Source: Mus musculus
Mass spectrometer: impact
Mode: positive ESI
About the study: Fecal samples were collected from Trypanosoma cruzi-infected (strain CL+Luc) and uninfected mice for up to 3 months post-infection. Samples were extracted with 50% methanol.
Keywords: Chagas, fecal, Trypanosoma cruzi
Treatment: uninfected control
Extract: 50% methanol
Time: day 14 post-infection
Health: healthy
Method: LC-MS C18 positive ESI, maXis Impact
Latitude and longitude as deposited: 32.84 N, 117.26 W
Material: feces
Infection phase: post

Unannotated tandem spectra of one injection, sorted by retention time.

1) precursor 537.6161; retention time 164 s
+ <5%: [236.0435 472.0777]
++ 5-20%: [163.0629 209.0681 246.0115 283.0353 454.0665 471.0733]
+++ 20-50%: [190.0545 264.0219 282.0325]
++++ >50%: [162.0601 208.0649 453.0631]

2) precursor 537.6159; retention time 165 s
+ <5%: [300.0416]
++ 5-20%: [163.0633 209.0688 246.0111 283.0354 454.0670 471.0727 472.0742]
+++ 20-50%: [190.0548 208.0647 264.0216 282.0320]
++++ >50%: [162.0600 453.0640]

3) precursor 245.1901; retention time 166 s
++ 5-20%: [116.0553 134.0654 144.0495 174.0276 192.0383 202.0219 218.0172 228.0576 236.0278]
+++ 20-50%: [86.1029 210.0483 220.0325 238.0434]
++++ >50%: [162.0599]

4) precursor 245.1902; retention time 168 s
++ 5-20%: [84.0875 116.0551 134.0649 144.0501 174.0277 192.0384 202.0227 210.0487 218.0162 220.0317 228.0585]
+++ 20-50%: [238.0427]
++++ >50%: [86.1029 162.0602]

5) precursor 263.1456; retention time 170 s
++ 5-20%: [72.0878 103.0592 104.0585 110.0764 116.0756 117.0368 149.0682 162.0607 166.0911 170.0655 238.0441]
+++ 20-50%: [145.0347 177.0585]
++++ >50%: [120.0863]

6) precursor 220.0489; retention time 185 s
++ 5-20%: [107.0552 118.0706 120.0863 129.0573 130.0707 132.0491 147.0680 162.0600 184.0117 186.0267 204.0397]
+++ 20-50%: [128.0553 202.0221]
++++ >50%: [146.0650]

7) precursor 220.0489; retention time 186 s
++ 5-20%: [107.0558 118.0717 120.0860 129.0550 130.0688 132.0505 156.0609 162.0604 174.0270 186.0279]
+++ 20-50%: [128.0546 184.0128 202.0209]
++++ >50%: [146.0651]

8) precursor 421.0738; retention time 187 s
++ 5-20%: [136.0821 146.0652 204.0378 220.0331 222.0475 240.0575 267.0402 276.1987 284.0469 321.2205 339.2304]
+++ 20-50%: [230.0172]
++++ >50%: [248.0271 266.0379]

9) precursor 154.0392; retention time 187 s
+ <5%: [95.0553 145.0554]
++ 5-20%: [102.0529 104.0533 105.0491 117.0617 119.0544 133.0565 144.0507]
+++ 20-50%: [130.0684 146.0654]
++++ >50%: [128.0544 129.0626 132.0489]

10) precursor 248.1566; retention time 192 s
++ 5-20%: [84.0876 91.0604 104.0673 107.0550 112.1182 113.0768 120.0622 131.0553 182.0772 207.0849 210.0718 226.0988]
++++ >50%: [155.1233 225.0954]

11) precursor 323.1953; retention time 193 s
++ 5-20%: [72.0881 136.0822 166.0916 270.1272]
+++ 20-50%: [84.0877 86.1033 110.0763 130.0709 130.0904 147.1187 159.0965]
++++ >50%: [120.0861 129.1074 164.1126]

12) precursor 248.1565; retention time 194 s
++ 5-20%: [84.0870 91.0599 103.0600 107.0551 113.0767 120.0624 131.0550 179.0896 182.0773 210.0718 226.0981]
+++ 20-50%: [112.1179]
++++ >50%: [155.1233 225.0956]

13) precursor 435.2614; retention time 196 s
+++ 20-50%: [110.0769 120.0866 129.1073 147.1180 173.1324 204.1371 285.1055 301.1540 318.1815 329.1855]
++++ >50%: [86.1027 185.1703 199.1124 227.1070]

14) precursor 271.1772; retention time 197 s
++ 5-20%: [84.0871 108.0587 135.0495 206.1223 223.0327 241.0409]
+++ 20-50%: [112.1177 121.0703 163.0798 165.0970 191.0752]
++++ >50%: [107.0547 150.0725 155.1229]

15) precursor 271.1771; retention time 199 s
++ 5-20%: [84.0870 113.0761 121.0697 129.1440 151.0779 163.0800 206.1211]
+++ 20-50%: [112.1174 135.0494 155.1233 165.0959 191.0746]
++++ >50%: [107.0550 150.0732]

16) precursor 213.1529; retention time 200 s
+ <5%: [83.0570 97.0719 105.0495]
++ 5-20%: [79.0608 91.0611 105.0759 107.0918 133.1065 136.1263 149.1378]
+++ 20-50%: [93.0764]
++++ >50%: [135.1221]

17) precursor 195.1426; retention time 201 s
++ 5-20%: [79.0615 81.0755 91.0608 95.0556 105.0512 105.0754 129.0583 133.1063 135.0506 136.1275 147.0687]
+++ 20-50%: [93.0762 107.0904]
++++ >50%: [135.1222]

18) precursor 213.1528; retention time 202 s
+ <5%: [95.0544]
++ 5-20%: [84.9667 91.0610 105.0499 105.0762 136.1254 149.1389 151.1179 195.0977]
+++ 20-50%: [79.0606 93.0757 107.0904 133.1065]
++++ >50%: [135.1221]

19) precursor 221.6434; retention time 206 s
+ <5%: [123.0518 165.0294]
++ 5-20%: [108.0554 116.0550 134.0655 148.0450 163.0648]
+++ 20-50%: [144.0490 206.1239]
++++ >50%: [107.0546 162.0602]

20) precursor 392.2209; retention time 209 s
++ 5-20%: [88.0818 110.0758 136.0800 166.0925 235.0044 320.1811]
+++ 20-50%: [155.1223 171.1540 237.0006]
++++ >50%: [86.1028 98.1023 120.0873 199.1485 319.1767]

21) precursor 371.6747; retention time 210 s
++ 5-20%: [84.0510 111.0611 121.0481 142.0366 170.0971 171.0266 181.0667]
+++ 20-50%: [70.0723 86.1028 120.0867 153.0714 245.1324]
++++ >50%: [110.0771 217.1382]

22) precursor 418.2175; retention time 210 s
++ 5-20%: [110.0755 120.0865 132.1078 143.1244 177.1079 187.1480 195.0821 221.0979 289.1431]
+++ 20-50%: [86.1025 130.0714 132.0860 170.0650]
++++ >50%: [159.0971]

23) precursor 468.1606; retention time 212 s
+ <5%: [86.1026 120.0858 136.0805 250.1476 277.1954 307.2060 324.2313 410.1204 443.9707]
++ 5-20%: [137.0645 236.1324 455.2557]
+++ 20-50%: [206.1225]
++++ >50%: [468.1598]

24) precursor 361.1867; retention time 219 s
++ 5-20%: [86.1035 110.0762 120.0865 290.1704]
++++ >50%: [289.1659 361.1867]

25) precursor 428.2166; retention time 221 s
++ 5-20%: [137.0645 218.1419]
+++ 20-50%: [70.0724 136.0812 159.1177 173.1324 216.1266 232.0777 245.1339 273.1290]
++++ >50%: [86.1031 110.0768 120.0863 217.1380]

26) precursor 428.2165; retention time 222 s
++ 5-20%: [70.0722 159.1164 425.2214]
+++ 20-50%: [159.0717 159.0970 173.1356 232.0795 245.1331 273.1266]
++++ >50%: [86.1024 110.0770 120.0867 216.1274 217.1385]

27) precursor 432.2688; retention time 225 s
++ 5-20%: [159.0951 260.2026 273.1262]
+++ 20-50%: [120.0861 130.0914 147.1188 187.1118 215.1077 228.0678 251.1064 279.1023 378.1689]
++++ >50%: [86.1021 136.0811]

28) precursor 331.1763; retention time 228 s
+ <5%: [171.1215 211.1533 259.2102]
++ 5-20%: [137.1010 241.2007 251.1831 260.1575 269.1934 287.2058]
++++ >50%: [259.1560 331.1756]

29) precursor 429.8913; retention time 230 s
++ 5-20%: [116.0748 172.1188 180.1068 294.1573 391.2144]
+++ 20-50%: [86.1033 110.0776 136.0813 147.1161 157.1387 217.1394 427.2341 428.2375]
++++ >50%: [120.0868]

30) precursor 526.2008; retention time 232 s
+ <5%: [86.1021 136.0817 159.0941 180.1070 219.1089 257.1442 285.1357 313.1797 331.1869 523.2596]
++ 5-20%: [110.0768 120.0862 218.1068]
++++ >50%: [526.2014]
